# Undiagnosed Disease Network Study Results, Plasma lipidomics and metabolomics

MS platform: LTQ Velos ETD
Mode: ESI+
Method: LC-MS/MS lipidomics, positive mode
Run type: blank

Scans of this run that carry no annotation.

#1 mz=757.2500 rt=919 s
strong (>30%): 311.1473 397.1826 525.1488 626.8523 627.5394 683.3109 697.3137 699.3779 738.8717 739.6518
medium (5-30%): 453.1871 455.2428 527.2979 740.5096

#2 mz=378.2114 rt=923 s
strong (>30%): 97.0375 99.0544 111.1280 112.9850 115.1368 157.1678 360.1845 361.1953
medium (5-30%): 101.0578 123.1116 141.0665 248.1375 318.1567 343.1897

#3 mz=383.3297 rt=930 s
strong (>30%): 383.3283
medium (5-30%): 365.2458
weak (<5%): 123.0477 137.0379 163.2102 251.1685 253.0890 265.0981 295.1133 309.1983 323.1743 325.2875 337.1751 347.2492

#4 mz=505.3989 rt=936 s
strong (>30%): 417.1610 445.3652 487.3424 488.3928
medium (5-30%): 281.1163 283.1239 300.1665 301.0929 343.2100 391.2759 447.2807 469.5084 470.1732 496.8694

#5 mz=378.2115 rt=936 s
strong (>30%): 97.0751 99.0716 101.0951 113.1415 115.1083 157.0829 318.1520 360.3041 361.1956
medium (5-30%): 111.1418 123.0748 141.1614 248.2135 343.2629

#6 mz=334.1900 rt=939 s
strong (>30%): 101.0592 169.1240 316.2491 317.1383
medium (5-30%): 97.1227 111.0855 113.1372 115.0961 149.0832 155.1290 157.1473 167.1501 215.1690 274.1089

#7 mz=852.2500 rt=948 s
strong (>30%): 817.1257
medium (5-30%): 355.0832 356.0558 357.0560 371.1292 372.1082 373.1580 445.2531 447.2397 505.1269 579.2071
weak (<5%): 281.0707 446.2843 815.2772

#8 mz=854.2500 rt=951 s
strong (>30%): 819.1578
medium (5-30%): 355.0170 356.0822 357.0811 359.1486 373.1611 447.2393 505.2173 581.2500 817.5571
weak (<5%): 358.1485 375.1499 431.2385 520.1954

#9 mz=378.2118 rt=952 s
strong (>30%): 99.0597 113.0264 115.0555 141.0176 157.0072 248.1280 318.2223 360.2789 361.2007
medium (5-30%): 101.0839 111.0136 123.1187 142.1067 343.1971

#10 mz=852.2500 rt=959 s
strong (>30%): 817.1276
medium (5-30%): 355.0253 356.0156 356.9491 371.1163 429.1719 445.0936 447.1563 834.5729
weak (<5%): 299.1804 373.0024 430.2996 446.0714 505.2070

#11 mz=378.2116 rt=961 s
strong (>30%): 97.1355 99.0333 101.1411 111.0893 113.0389 141.1431 157.0927 248.2249 318.1126 360.3342 361.2212
medium (5-30%): 123.0883 155.1274 359.3416

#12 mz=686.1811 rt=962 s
strong (>30%): 223.0634 281.0506 299.0613 355.0695
medium (5-30%): 225.0427 266.9988 285.0092 341.0173 359.0278 371.1008 429.0880
weak (<5%): 149.0449 207.0320 297.0821

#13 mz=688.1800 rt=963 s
strong (>30%): 223.0632 281.0504 355.0694 356.0700 357.0671
medium (5-30%): 224.0634 225.0583 282.0510 283.0475 299.0605 301.0582 373.0990 429.0879 431.0868

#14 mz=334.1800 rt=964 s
strong (>30%): 97.0645 99.0437 101.0591 113.0595 115.0751 131.0696 169.0853 215.1277 274.1809 316.1860
medium (5-30%): 123.0800 141.0897 267.1120 316.2279

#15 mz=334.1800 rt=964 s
strong (>30%): 171.1358 316.2327 317.1687
medium (5-30%): 101.0995 111.0352 113.1194 115.1271 149.1037 157.0703 169.1488 215.2199 271.2380 274.3293 299.1962

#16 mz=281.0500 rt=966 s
strong (>30%): 263.1928
medium (5-30%): 123.0408 193.0929 221.1407 223.2132 235.1121 239.1668 245.1444
weak (<5%): 177.2254 217.2458 219.1518 237.2808 253.1859 264.2764

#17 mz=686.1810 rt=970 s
strong (>30%): 223.0633 281.0506 299.0613 355.0695
medium (5-30%): 225.0426 266.9988 285.0091 297.0817 341.0173 359.0279 429.0882
weak (<5%): 149.0448 207.0319 371.1002

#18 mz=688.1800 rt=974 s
strong (>30%): 223.0632 281.0504 299.0602 355.0695 356.0700 357.0672
medium (5-30%): 224.0638 225.0579 282.0503 283.0480 297.0818 300.0615 301.0583 431.0861

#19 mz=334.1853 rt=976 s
strong (>30%): 97.1265 316.2767 317.1679
medium (5-30%): 99.1183 101.1145 109.1486 111.1073 113.0886 115.0680 157.0781 169.0475 171.1891 274.2584 298.9905

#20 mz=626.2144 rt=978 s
strong (>30%): 223.0632 355.0694
medium (5-30%): 225.0428 266.9981 281.0505 285.0091 299.0612 341.0170 359.0280 371.1003 429.0868
weak (<5%): 149.0448 207.0318 297.0828

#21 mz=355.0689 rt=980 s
strong (>30%): 267.0114 285.0072
medium (5-30%): 255.2194 269.0713 295.1161 309.3515 337.1910 339.0992
weak (<5%): 199.1418 223.0574 225.0692 281.3013 297.1262 299.2010

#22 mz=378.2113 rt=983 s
strong (>30%): 97.0558 99.0141 113.0559 115.0674 123.1527 141.0607 156.9930 248.2125 318.1533 360.3848 361.1946
medium (5-30%): 101.1207 342.3223 343.2072

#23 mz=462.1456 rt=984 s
strong (>30%): 341.0157 342.0178 359.0275 360.0280 430.0879
medium (5-30%): 147.0644 149.0448
weak (<5%): 137.1202 162.0510 276.0654 320.9150 348.6693 370.3892 451.3128

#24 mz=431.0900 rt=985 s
strong (>30%): 149.0447 342.0180 343.0151 360.0284 361.0259
medium (5-30%): 147.0656 150.0435 151.0414 167.0553 311.2941 326.9839 341.0173 359.0279 431.0860

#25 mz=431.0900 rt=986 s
strong (>30%): 342.0381 343.0019
medium (5-30%): 341.0350 360.0005 360.9861
weak (<5%): 311.2882 358.9775 431.0926

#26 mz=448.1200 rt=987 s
strong (>30%): 149.0449 343.0163 344.0157 361.0248 362.0259
medium (5-30%): 148.0657 149.0230 150.0438 151.0411 247.3130 341.0023 342.0196 360.0302 432.0872

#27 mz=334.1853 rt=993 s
strong (>30%): 316.2567 317.1234
medium (5-30%): 99.0407 113.0666 123.1323 141.1202 149.0184 157.0963 167.1439 169.0785 171.1197 274.1790 276.1829 277.7529

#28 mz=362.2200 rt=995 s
strong (>30%): 345.1877
medium (5-30%): 97.0554 99.0403 101.1179 113.0954 123.0880 141.0335 157.1244 215.2131 302.1680 326.1262 327.1346 343.4041 344.3037

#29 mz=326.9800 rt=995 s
strong (>30%): 326.9844
medium (5-30%): 98.9838
weak (<5%): 109.1007 123.0421 127.1115 133.0857 174.9917 310.9596

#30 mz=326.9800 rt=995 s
strong (>30%): 123.1203 133.1581 251.0753 253.2777 267.1978 308.1524 309.1697
medium (5-30%): 177.1556 197.1729 239.2003 271.2144 281.0804 285.1222 299.2969

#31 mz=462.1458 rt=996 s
strong (>30%): 342.0188 360.0291 430.0887
medium (5-30%): 148.8916 149.0446 245.2399 284.2831 341.0124 359.0297 403.1696 434.0031 436.6834

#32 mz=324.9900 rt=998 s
strong (>30%): 324.9861
weak (<5%): 123.0414 123.0796 193.0837 209.0787 237.1100 289.2148 309.9626

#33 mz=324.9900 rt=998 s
strong (>30%): 307.2344
medium (5-30%): 123.0700 137.0581 165.1376 193.1869 195.1264 209.1248 237.1959 251.1498 265.1720 267.0990 279.2079 289.2611 306.1808

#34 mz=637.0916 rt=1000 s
strong (>30%): 149.0448 221.0843 460.9510
medium (5-30%): 147.0656 167.0553 239.0948 281.0508 299.0615 326.9659 344.9766 415.0365 475.0033 478.9604 581.2419

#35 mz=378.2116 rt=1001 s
strong (>30%): 99.1151 113.0677 115.1157 123.1092 141.1672 157.1367 248.2235 360.3037 361.3084
medium (5-30%): 95.1089 101.1196 111.0456 142.1175 343.2494

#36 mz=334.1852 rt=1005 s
strong (>30%): 316.1428 317.1356
medium (5-30%): 101.1187 109.0998 113.0697 115.1194 149.0239 153.0777 157.1165 169.0732 171.1088 215.1140 274.1756 299.2712

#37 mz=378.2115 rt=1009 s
strong (>30%): 97.0872 99.1282 113.1448 115.1393 123.1643 157.1325 248.2291 318.2086 360.3560 361.2957
medium (5-30%): 101.0868 141.1700 231.1430 359.4094

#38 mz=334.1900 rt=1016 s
strong (>30%): 316.2690 317.1793
medium (5-30%): 99.0881 111.0739 113.0991 115.0983 123.1241 149.1032 153.1342 157.1430 169.0838 215.1518 274.1738 299.1977

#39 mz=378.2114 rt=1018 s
strong (>30%): 97.0985 99.0338 111.1272 113.1210 115.1153 123.1054 157.1511 248.2059 360.2188 361.2154
medium (5-30%): 101.1248 131.1318 139.1038 343.2753

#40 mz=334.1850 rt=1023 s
strong (>30%): 169.1459 171.0909 316.2960 317.2146
medium (5-30%): 97.1050 99.1289 101.0902 113.1511 149.0549 157.1721 201.1882 215.2706 274.2621 299.2555

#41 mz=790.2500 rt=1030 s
strong (>30%): 237.0789 341.0173 355.0697
medium (5-30%): 149.0448 221.0848 223.0633 266.9990 281.0506 285.0096 299.0615 359.0279 371.1016 415.0352 429.0889

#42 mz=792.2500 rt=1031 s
strong (>30%): 237.0790 281.0504 299.0610 355.0693 356.0702 357.0666 359.0267
medium (5-30%): 149.0448 285.0075 341.0182 343.0162 361.0273 429.0879 431.0847

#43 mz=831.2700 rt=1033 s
strong (>30%): 311.2350 645.4338 685.4542 701.4167 757.6868 771.3721 787.1893 795.2435 812.8121 813.7912
medium (5-30%): 587.2958 643.3682 801.6593 814.7685

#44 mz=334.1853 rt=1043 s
strong (>30%): 316.1838 317.2026
medium (5-30%): 101.1269 111.1432 113.1088 115.1289 149.1000 157.0612 167.1350 169.2003 171.2069 215.2321 274.1704 299.2316

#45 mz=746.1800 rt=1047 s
strong (>30%): 223.0628 355.0695
medium (5-30%): 184.0732 225.0421 266.9997 281.0496 285.0084 299.0609 341.0159 371.0972 429.0835 667.4761 699.5566
weak (<5%): 269.8770

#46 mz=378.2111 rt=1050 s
strong (>30%): 99.0372 112.9780 115.1241 141.0588 157.0130 318.3245 360.3179 361.1925
medium (5-30%): 101.1358 142.1575 231.1241 248.0305 343.2197 359.4349

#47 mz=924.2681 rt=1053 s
strong (>30%): 285.0089 341.0173 355.0695 359.0277
medium (5-30%): 149.0444 221.0834 223.0636 225.0433 266.9982 281.0504 299.0610 429.0891
weak (<5%): 371.0976 415.0371

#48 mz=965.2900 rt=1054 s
strong (>30%): 905.5477 907.5342 947.6920 948.7017
medium (5-30%): 387.1671 561.2238 690.5934 707.4421 735.2715 835.5308 878.7431 880.1017 906.2571 929.4217

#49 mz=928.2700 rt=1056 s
strong (>30%): 893.1079
medium (5-30%): 355.1246 356.1700 357.1189 373.1347 429.1122 430.1080 431.1180 432.0980 433.0797 447.2714
weak (<5%): 359.2246 371.1684 891.5391

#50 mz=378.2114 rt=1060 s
strong (>30%): 97.0686 99.0225 101.0185 115.0923 157.1459 360.2916 361.1370
medium (5-30%): 113.1115 123.0290 141.0659 248.1797 318.0504 343.2101 359.3315

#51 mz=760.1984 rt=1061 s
strong (>30%): 223.0635 281.0508 299.0614 355.0697
medium (5-30%): 149.0448 184.0732 225.0429 266.9990 285.0092 341.0176 359.0279 371.1008 429.0884
weak (<5%): 297.0822

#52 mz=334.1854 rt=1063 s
strong (>30%): 316.2094 317.1807
medium (5-30%): 97.1351 111.1050 115.0915 122.9939 125.1256 149.0735 157.1657 169.0825 171.1551 201.8243 274.1627 299.2553

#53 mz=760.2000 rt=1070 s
strong (>30%): 223.0633 355.0695
medium (5-30%): 184.0731 225.0426 281.0506 285.0090 297.0820 299.0612 341.0174 359.0276 371.1004 429.0880
weak (<5%): 149.0448 266.9987

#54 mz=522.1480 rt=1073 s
strong (>30%): 149.0447 281.0506 299.0613 415.0360
medium (5-30%): 147.0656 167.0551 221.0842 239.0944 326.9655 341.0176 344.9760 359.0278
weak (<5%): 503.1075 503.5001

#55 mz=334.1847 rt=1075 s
strong (>30%): 316.2173 317.1197
medium (5-30%): 99.0836 101.0315 109.1416 113.1012 115.1404 149.1136 157.1141 167.1368 169.1295 171.1082 215.1273 299.2480

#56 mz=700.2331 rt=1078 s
strong (>30%): 285.0089 355.0693
medium (5-30%): 149.0446 223.0632 225.0428 266.9987 281.0503 299.0611
weak (<5%): 221.0844 341.0166 359.0273 371.1010 415.0351 429.0899

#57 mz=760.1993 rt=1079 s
strong (>30%): 223.0633 281.0506 299.0612 355.0695
medium (5-30%): 184.0731 225.0426 266.9987 285.0091 341.0175 359.0277 371.1006 429.0881
weak (<5%): 149.0447 297.0820

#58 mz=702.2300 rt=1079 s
strong (>30%): 281.0500 285.0096 355.0694 356.0703 357.0675
medium (5-30%): 149.0447 223.0638 266.9974 268.9954 283.0474 286.0106 287.0061 299.0608 301.0586

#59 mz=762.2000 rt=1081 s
strong (>30%): 223.0631 281.0505 355.0694 356.0703 357.0672
medium (5-30%): 224.0635 225.0581 282.0507 283.0482 285.0094 299.0607 301.0580 371.1009 431.0857

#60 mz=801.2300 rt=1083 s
strong (>30%): 623.1539 671.4756 713.3320 741.5361 782.5935 783.4976
medium (5-30%): 309.2267 311.1343 557.3635 613.3123 697.2714 701.4562 742.6937 743.4208

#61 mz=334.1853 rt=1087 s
strong (>30%): 97.0967 171.2023 316.3183 317.2619
medium (5-30%): 99.1252 101.1314 109.1275 113.0841 115.0614 149.1521 167.1349 169.0757 271.2741 299.1398

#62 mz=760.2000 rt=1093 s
strong (>30%): 184.0731 355.0690
medium (5-30%): 185.0771 223.0635 281.0510 299.0608 359.0273 429.0872
weak (<5%): 103.0380 149.0446 179.9729 341.0178 357.0735 415.0373

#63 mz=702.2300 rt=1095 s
strong (>30%): 281.0500 285.0086 355.0689 356.0700 357.0669
medium (5-30%): 223.0632 283.0488 287.0055 299.0601 301.0579 341.0162 343.0146 359.0275 361.0253

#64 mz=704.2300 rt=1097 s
strong (>30%): 184.1483 373.1007 374.1914 375.1756 447.1156 448.1279 449.1195
medium (5-30%): 357.0627 359.2201 371.0951 372.1526 523.2537 685.6901 686.7730

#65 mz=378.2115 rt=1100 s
strong (>30%): 99.0854 115.0842 157.1399 318.1149 360.2904 361.2545
medium (5-30%): 101.1283 109.1180 111.0826 113.1104 139.1592 141.0948 248.2138 359.2550

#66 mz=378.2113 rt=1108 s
strong (>30%): 97.1324 113.0760 115.0730 123.0823 248.1277 318.2966 359.6667 360.3595 361.2029
medium (5-30%): 101.1228 111.0487 141.1711 142.1470 157.1184

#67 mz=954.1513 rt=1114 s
strong (>30%): 149.0446 460.9502 534.9696 594.9364 654.9021 728.9213
medium (5-30%): 221.0846 225.0425 281.0503 299.0602 344.9755 400.9849 668.9542 742.9716

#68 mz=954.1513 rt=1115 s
strong (>30%): 905.1688
medium (5-30%): 817.1474 831.1226 847.0952 919.2394 921.2585 936.7189 937.3320
weak (<5%): 683.1291 849.0549 920.6348

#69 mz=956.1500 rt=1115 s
strong (>30%): 149.0447 596.9371 656.8998 730.9210
medium (5-30%): 221.0834 281.0506 299.0604 400.9834 536.9650 655.8914 670.9493 728.9272 729.9256 744.9691

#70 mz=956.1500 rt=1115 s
strong (>30%): 907.1088 921.1250
medium (5-30%): 819.0898 833.2243 849.1353 923.0538 938.6541 939.3443
weak (<5%): 832.1254 848.2512 850.3541 851.0958 937.5670

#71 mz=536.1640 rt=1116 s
strong (>30%): 149.0448 281.0508 299.0614 415.0363
medium (5-30%): 147.0657 167.0553 221.0844 223.0635 239.0947 326.9655 341.0178 344.9762 359.0282
weak (<5%): 225.0428

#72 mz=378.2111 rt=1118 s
strong (>30%): 115.1409 248.2268 318.1566 360.2862 361.2543
medium (5-30%): 97.1025 100.9990 111.1210 113.1383 123.0979 141.0544 157.1474 195.1138 343.3357

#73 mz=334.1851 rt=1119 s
strong (>30%): 97.0970 171.1554 316.2335 317.1518
medium (5-30%): 99.0503 101.0491 109.0748 115.1545 141.0736 149.1432 169.1919 215.2621 274.1941 299.2783

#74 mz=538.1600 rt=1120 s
strong (>30%): 149.0447 281.0505 282.0508 283.0478 299.0612 300.0618 301.0584 417.0341
medium (5-30%): 147.0656 151.0413 343.0147 346.9729 361.0255 416.0366

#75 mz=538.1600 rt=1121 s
strong (>30%): 505.1268 521.1758
medium (5-30%): 281.0682 283.0599 520.3835
weak (<5%): 282.0690 299.0525 301.0385 504.2118 521.8129

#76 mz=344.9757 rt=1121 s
strong (>30%): 201.1177 207.1946 255.2670 271.2141 327.2967 328.3364
medium (5-30%): 167.1445 173.0592 187.1222 208.1913 243.9421 285.3546 287.3187 319.1910

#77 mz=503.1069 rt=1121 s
strong (>30%): 149.0448 281.0508 299.0615 344.9762 415.0363
medium (5-30%): 147.0656 167.0553 221.0843 239.0948 326.9656 341.0178 359.0282
weak (<5%): 225.0429 399.0055

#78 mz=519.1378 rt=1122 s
strong (>30%): 149.0446 281.0505 299.0611
medium (5-30%): 147.0656 167.0551 221.0842 223.0629 225.0428 239.0934 326.9660 341.0170 344.9764 359.0268 415.0355

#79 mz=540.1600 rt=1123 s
strong (>30%): 149.0446 151.0414 281.0504 283.0478 284.0487 285.0447 301.0583 302.0591 303.0559 419.0323
medium (5-30%): 282.0512 299.0607 417.0343 418.0337

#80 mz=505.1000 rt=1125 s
strong (>30%): 149.0447 281.0508 283.0479 299.0612 301.0584 346.9730 417.0340
medium (5-30%): 147.0656 151.0414 167.0551 282.0509 300.0625 328.9623 344.9753

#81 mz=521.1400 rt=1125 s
strong (>30%): 505.0894
medium (5-30%): 281.0470 282.0681 283.0452 299.0215 301.0281
weak (<5%): 300.0872 503.5298

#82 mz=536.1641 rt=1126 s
strong (>30%): 149.0447 281.0505 299.0612 415.0359
medium (5-30%): 147.0655 167.0551 221.0841 223.0633 239.0946 326.9651 341.0174 344.9759 359.0279
weak (<5%): 225.0426

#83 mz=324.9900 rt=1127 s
strong (>30%): 324.9860
weak (<5%): 309.9621

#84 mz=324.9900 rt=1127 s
strong (>30%): 307.1953
medium (5-30%): 123.1490 193.0970 195.2198 237.1154 251.2375 261.2394 263.2314 265.1215 267.1378 279.3105 283.2548 289.2302 306.2879

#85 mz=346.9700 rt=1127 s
strong (>30%): 329.2414 330.3087
medium (5-30%): 121.1152 203.1433 213.2632 216.0636 217.1482 234.0939 243.0882 255.2879 259.0889 275.0185 291.1199 311.1713

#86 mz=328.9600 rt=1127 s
strong (>30%): 328.9627
weak (<5%): 311.9376 312.9413 313.9385

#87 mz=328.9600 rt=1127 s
strong (>30%): 175.0870 251.2166 253.0251 255.2555 311.1778

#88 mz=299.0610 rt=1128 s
strong (>30%): 155.1073 199.0734 245.1568 263.1642

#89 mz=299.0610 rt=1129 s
strong (>30%): 199.0963 281.1556
medium (5-30%): 123.0979 169.1020 211.1596 225.0494 239.2040 243.0706 253.0752 257.2427 263.2140 271.1512 282.2182 283.1175

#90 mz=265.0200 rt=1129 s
strong (>30%): 247.1744
medium (5-30%): 123.1539 133.1079 151.1385 167.1810 177.1914 205.2171 207.1882 219.1555 223.1234 229.2381 237.1969 246.2351 248.2707

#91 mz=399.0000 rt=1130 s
strong (>30%): 199.0726 399.0047
medium (5-30%): 101.0957 143.0103 299.1613
weak (<5%): 98.9838 124.9997 225.0873 243.0992 267.1197 381.3130
